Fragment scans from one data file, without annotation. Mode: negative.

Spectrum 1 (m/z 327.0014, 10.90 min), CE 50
++ 5-25% at m/z 102.949, 129.056, 185.014.
+++ >25% at m/z 118.966, 146.961.

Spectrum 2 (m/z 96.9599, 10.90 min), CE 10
+ <5% at m/z 78.959.
+++ >25% at m/z 96.960.

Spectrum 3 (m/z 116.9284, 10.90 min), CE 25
+ <5% at m/z 74.024.
++ 5-25% at m/z 71.050.
+++ >25% at m/z 99.926, 116.928.

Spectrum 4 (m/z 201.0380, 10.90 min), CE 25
+++ >25% at m/z 89.024.

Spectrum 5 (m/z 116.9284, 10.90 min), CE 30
+++ >25% at m/z 99.926, 116.928.

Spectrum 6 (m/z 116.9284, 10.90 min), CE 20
+ <5% at m/z 73.029, 74.024.
++ 5-25% at m/z 71.050, 99.926.
+++ >25% at m/z 116.928.

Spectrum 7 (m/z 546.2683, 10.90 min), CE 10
+ <5% at m/z 502.277.
+++ >25% at m/z 546.267.

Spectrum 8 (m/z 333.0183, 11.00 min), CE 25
+ <5% at m/z 130.059, 220.905, 223.005, 279.067.
++ 5-25% at m/z 112.986, 245.062, 288.910.
+++ >25% at m/z 129.056, 197.043.

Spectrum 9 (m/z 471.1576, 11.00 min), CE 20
++ 5-25% at m/z 196.134, 250.982, 273.007, 351.140, 384.124, 394.183, 471.155.
+++ >25% at m/z 350.137, 393.179.

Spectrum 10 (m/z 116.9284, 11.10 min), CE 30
++ 5-25% at m/z 71.050.
+++ >25% at m/z 99.926, 116.928.

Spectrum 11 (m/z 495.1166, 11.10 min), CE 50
+ <5% at m/z 86.938, 102.949, 130.966, 158.961, 188.032.
++ 5-25% at m/z 90.971, 118.966, 146.960, 184.976, 187.007, 203.024, 207.976, 214.015, 228.100, 231.018, 241.075, 255.091, 269.034, 271.086, 289.097, 297.065.
+++ >25% at m/z 129.056, 185.013, 187.029, 205.039, 213.008, 215.024, 227.096, 233.034, 243.091, 261.102.

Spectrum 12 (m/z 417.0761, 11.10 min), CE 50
+ <5% at m/z 130.059.
++ 5-25% at m/z 152.917, 169.048.
+++ >25% at m/z 129.055.

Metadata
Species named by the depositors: Homo sapiens
Study: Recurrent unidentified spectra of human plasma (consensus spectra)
